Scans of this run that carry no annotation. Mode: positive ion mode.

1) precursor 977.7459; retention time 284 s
- high, >25%: 136.0727, 217.1296, 235.1400, 245.1240, 263.1340, 340.1557, 475.2148, 700.3472, 709.6871, 710.0225, 710.3569, 756.8851, 910.9589
- mid, 5-25%: 910.7101

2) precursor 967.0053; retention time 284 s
- high, >25%: 197.1250, 217.1288, 227.0984, 235.1398, 249.1230, 263.1350, 296.1919, 326.1650, 342.1751, 455.2560, 475.2136, 583.3129, 584.3173, 638.3408

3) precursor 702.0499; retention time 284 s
- high, >25%: 105.0640, 173.1242, 183.1459, 187.1405, 211.1401, 216.0934, 285.1141, 303.1243, 342.2319
- mid, 5-25%: 110.0688, 132.0984, 181.0579, 343.2372, 398.1977

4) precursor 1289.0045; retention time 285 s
- high, >25%: 227.0985, 326.1656, 475.2139, 583.3140, 1057.5219
- mid, 5-25%: 249.1225, 455.2572, 476.2162, 584.3167, 638.3401, 887.9526, 888.4536, 1032.5909, 1058.5228

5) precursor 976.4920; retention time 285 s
- high, >25%: 136.0728, 217.1301, 235.1397, 245.1244, 263.1348, 340.1557, 475.2159, 700.3477, 709.6913, 710.0226, 710.3583
- mid, 5-25%: 227.0988, 360.1856, 453.2382

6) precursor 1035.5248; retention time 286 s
- high, >25%: 323.1665, 392.1862, 410.1973, 491.2528, 640.3554, 641.3582
- mid, 5-25%: 120.0781, 212.1358, 393.1888, 395.2210, 526.2606, 543.3049, 673.3270, 922.4483

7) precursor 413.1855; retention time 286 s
- high, >25%: 120.0779
- mid, 5-25%: 103.0512, 121.0829, 275.1146, 326.1411, 335.1525, 358.1543, 358.6555, 399.6729, 400.1713
- low, <5%: 222.0969, 262.1217, 349.1452, 400.6728

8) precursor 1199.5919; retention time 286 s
- high, >25%: 326.1653, 491.2419, 709.3586, 735.3585, 736.3613, 1199.5935
- mid, 5-25%: 227.0989, 245.1160, 295.1394, 394.2059, 465.2418, 492.2450, 570.2825, 806.3961

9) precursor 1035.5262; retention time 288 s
- high, >25%: 323.1658, 392.1867, 410.1962, 491.2530, 640.3557, 641.3575
- mid, 5-25%: 120.0780, 295.1347, 296.1556, 395.2224, 526.2632, 543.3048, 673.3239, 922.4463

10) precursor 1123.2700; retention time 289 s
- high, >25%: 601.3243, 602.3268
- mid, 5-25%: 260.1566, 340.1567, 342.1752, 455.2573, 504.2739, 603.3297, 638.3403, 700.3881, 867.9473, 868.4498, 1032.5934, 1033.5928

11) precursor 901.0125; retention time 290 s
- high, >25%: 183.1441, 187.1394, 197.1232, 211.1410, 215.1344, 310.2086, 342.2326, 901.0175
- mid, 5-25%: 70.0643, 86.0944, 120.0783, 129.1002, 216.1304, 526.2718

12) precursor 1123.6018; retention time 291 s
- high, >25%: 601.3238, 602.3226
- mid, 5-25%: 120.0782, 147.0751, 261.1544, 340.1565, 342.1764, 455.2596, 527.2758, 603.3276, 638.3431, 871.4522, 1032.5879, 1033.5839

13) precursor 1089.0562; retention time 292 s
- high, >25%: 323.1638, 392.1846, 410.1953, 491.2524, 640.3560, 641.3576
- mid, 5-25%: 120.0783, 187.1411, 296.1549, 395.2232, 509.2666, 526.2644, 527.2706, 673.3266

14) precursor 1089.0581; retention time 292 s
- high, >25%: 120.0779, 187.1389, 323.1657, 392.1863, 395.2217, 410.1969, 491.2524, 640.3551, 641.3569, 840.4708
- mid, 5-25%: 219.1304, 509.2625, 526.2585, 673.3240

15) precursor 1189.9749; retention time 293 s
- high, >25%: 601.3235, 602.3249, 640.3548
- mid, 5-25%: 216.0937, 300.1863, 303.1236, 410.1951, 455.2565, 491.2538, 638.3410, 641.3574, 700.3908, 1032.5905, 1033.5990

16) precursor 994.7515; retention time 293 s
- high, >25%: 120.0778, 129.0998, 216.1305, 226.1502, 323.1649, 392.1863, 395.2197, 410.1972, 491.2542, 640.3561, 641.3600, 904.1313
- mid, 5-25%: 393.1880, 904.4631

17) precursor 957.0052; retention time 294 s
- high, >25%: 226.1148, 227.0985, 245.1240, 326.1659, 340.1562, 342.1756, 453.2372, 455.2563, 475.2137, 583.3133, 584.3168, 638.3381, 809.4046, 933.5267

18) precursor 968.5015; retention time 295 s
- high, >25%: 136.0725, 217.1299, 226.1137, 227.0986, 235.1398, 245.1252, 263.1331, 326.1653, 337.2178, 340.1557, 365.2121, 475.2145, 710.0211, 710.3553

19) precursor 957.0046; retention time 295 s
- high, >25%: 226.1132, 227.0987, 249.1222, 326.1663, 340.1561, 342.1760, 365.2122, 453.2387, 455.2572, 475.2139, 583.3140, 584.3171, 638.3386, 933.5234

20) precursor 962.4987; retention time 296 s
- high, >25%: 120.0774, 216.0946, 217.1288, 226.1157, 227.0993, 235.1406, 245.1238, 263.1350, 326.1657, 340.1547, 365.2116, 453.2374, 475.2152, 583.3157

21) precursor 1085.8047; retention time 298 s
- high, >25%: 120.0780, 212.1361, 219.1297, 323.1664, 392.1859, 395.2227, 410.1969, 491.2551, 509.2628, 526.2637, 622.3469, 640.3570, 673.3264, 840.4636

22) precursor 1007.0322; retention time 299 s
- high, >25%: 201.1199, 227.0987, 300.1866, 326.1668, 340.1559, 365.2126, 453.2371, 455.2579, 475.2148, 583.3130, 584.3152, 638.3398
- mid, 5-25%: 249.1237, 476.2185

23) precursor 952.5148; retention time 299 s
- high, >25%: 217.1299, 226.1168, 227.0990, 231.1651, 326.1646, 340.1572, 453.2394, 455.2567, 457.2584, 458.2648, 583.3132, 584.3171, 638.3366, 809.4084

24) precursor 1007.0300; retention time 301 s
- high, >25%: 201.1198, 227.0979, 249.1219, 300.1872, 326.1656, 340.1550, 342.1775, 453.2381, 455.2588, 475.2134, 583.3151, 584.3161, 638.3386, 908.4742

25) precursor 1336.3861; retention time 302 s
- high, >25%: 227.0992, 326.1656, 457.2588, 583.3144, 1039.5671
- mid, 5-25%: 300.1873, 340.1570, 455.2583, 458.2603, 584.3180, 638.3398, 1032.5931, 1033.5959, 1040.5685

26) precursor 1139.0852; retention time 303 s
- high, >25%: 323.1664, 392.1871, 410.1954, 491.2539, 526.2614, 640.3560, 641.3609
- mid, 5-25%: 120.0784, 216.1311, 217.1291, 295.1364, 395.2233, 904.1384, 904.4642

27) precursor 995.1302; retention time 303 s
- high, >25%: 120.0787, 129.0995, 216.0954, 216.1301, 217.1306, 226.1508, 296.1556, 323.1670, 392.1860, 410.1948, 491.2537, 640.3530, 641.3576, 904.1294

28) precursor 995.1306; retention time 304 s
- high, >25%: 120.0780, 129.1006, 216.0950, 216.1318, 323.1675, 392.1864, 395.2222, 410.1963, 491.2535, 526.2595, 640.3555, 641.3599, 904.1345
- mid, 5-25%: 217.1316

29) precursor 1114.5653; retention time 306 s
- high, >25%: 197.1253, 323.1651, 326.1655, 392.1864, 410.1972, 491.2521, 640.3558, 641.3586
- mid, 5-25%: 120.0782, 169.1312, 212.1351, 395.2209, 526.2589, 673.3270

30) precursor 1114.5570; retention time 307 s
- high, >25%: 197.1251, 323.1658, 326.1661, 392.1863, 410.1984, 491.2543, 640.3547, 641.3581
- mid, 5-25%: 120.0773, 169.1314, 231.1673, 395.2203, 526.2639, 673.3309

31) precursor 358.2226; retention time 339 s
- high, >25%: 358.2239
- mid, 5-25%: 327.1866, 342.1898
- low, <5%: 343.1990

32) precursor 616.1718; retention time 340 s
- high, >25%: 557.1541, 616.1674
- mid, 5-25%: 558.1591, 614.1703
- low, <5%: 329.9546, 475.9988, 477.9853, 539.9971, 555.1633, 556.1599, 558.0155

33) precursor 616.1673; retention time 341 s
- high, >25%: 557.1543, 616.1687
- mid, 5-25%: 558.1578, 614.1700
- low, <5%: 393.9651, 477.9808, 498.1426, 539.9976, 555.1542, 556.1684, 558.0048, 559.1614

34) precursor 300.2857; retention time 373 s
- high, >25%: 252.2654, 264.2642, 282.2755
- mid, 5-25%: 79.0523, 95.0834, 96.0793, 253.2673, 265.2709, 283.2788
- low, <5%: 81.0679, 83.0835, 93.0690, 97.0979, 107.0825

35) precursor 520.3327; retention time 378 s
- high, >25%: 184.0702
- mid, 5-25%: 104.1043, 124.9983, 185.0733, 520.3327
- low, <5%: 502.3277

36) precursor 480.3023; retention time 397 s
- high, >25%: 339.2852, 340.2884
- mid, 5-25%: 155.0083, 308.2925
- low, <5%: 98.9812, 265.2481

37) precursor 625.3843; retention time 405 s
- high, >25%: 622.0205
- mid, 5-25%: 539.9991, 623.0239, 625.3865
- low, <5%: 477.9838, 558.0091

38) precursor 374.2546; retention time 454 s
- high, >25%: 130.9997, 149.0092, 337.2016
- mid, 5-25%: 95.0834, 109.0998, 112.0270, 161.1319, 167.0209, 206.1221, 223.0469, 263.2359, 319.1921, 338.2054, 355.2092

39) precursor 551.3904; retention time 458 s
- high, >25%: 197.1182, 206.1220, 337.2013, 374.2535, 374.7560
- mid, 5-25%: 130.9994, 149.0099, 167.0187, 243.1409, 263.2332, 319.1896, 338.2056, 375.2576, 393.2263

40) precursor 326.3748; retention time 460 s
- high, >25%: 326.3758
- mid, 5-25%: 186.2186
- low, <5%: 184.2018

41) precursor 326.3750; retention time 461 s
- high, >25%: 186.2195, 326.3756
- low, <5%: 184.2019

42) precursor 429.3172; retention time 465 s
- high, >25%: 151.0735, 311.2919
- mid, 5-25%: 152.0765, 312.2928, 337.2010
- low, <5%: 338.2000

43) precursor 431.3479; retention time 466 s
- high, >25%: 151.0732
- mid, 5-25%: 152.0775, 311.2909, 312.2942

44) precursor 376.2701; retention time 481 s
- high, >25%: 112.0268, 149.0115, 223.0457, 339.2176, 357.2296
- mid, 5-25%: 93.0195, 121.0324, 130.9987, 167.0195, 207.1321, 265.2530, 321.2089, 340.2209, 358.2301

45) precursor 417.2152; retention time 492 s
- high, >25%: 325.2128, 326.2164

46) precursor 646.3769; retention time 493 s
- high, >25%: 217.1202, 261.1465, 325.2143
- mid, 5-25%: 161.0581, 175.1110, 205.0842, 218.1256, 262.1458, 326.2147
- low, <5%: 177.0876, 255.1425, 269.1508, 327.2204, 367.2282

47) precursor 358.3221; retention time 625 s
- high, >25%: 219.1742
- mid, 5-25%: 161.0966, 203.1428, 205.1579, 220.1765, 273.2208, 343.3005
- low, <5%: 221.1810, 344.3046, 358.3247

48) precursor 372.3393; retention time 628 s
- high, >25%: 233.1891
- mid, 5-25%: 177.1302, 189.1233, 217.1572, 218.1618, 234.1926
- low, <5%: 287.2410

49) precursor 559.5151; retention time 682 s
- high, >25%: 559.5152
- low, <5%: 158.9632

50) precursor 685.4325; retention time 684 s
- high, >25%: 685.4332
- low, <5%: 683.4464

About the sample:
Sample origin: Mus musculus
Acquired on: impact
Method: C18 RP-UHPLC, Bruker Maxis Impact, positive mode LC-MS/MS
